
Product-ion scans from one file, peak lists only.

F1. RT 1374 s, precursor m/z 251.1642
<peaks>
	95.0546|3
	95.0816|4
	105.0699|6
	107.0831|6
	109.0949|4
	119.0843|6
	121.1009|3
	131.0845|8
	133.1001|5
	145.1014|20
	146.1029|3
	147.1117|5
	153.0840|3
	157.0977|5
	159.1156|17
	160.1133|3
	161.0897|3
	161.1163|3
	171.1175|3
	173.1294|9
	177.0780|8
	177.0919|8
	185.1309|6
	187.1490|19
	188.1506|3
	191.1137|9
	191.1392|9
	197.1403|5
	203.1299|3
	205.1570|4
	215.1438|32
	216.1480|6
	233.1529|100
	234.1592|22
	235.1611|3
	251.1650|7
</peaks>
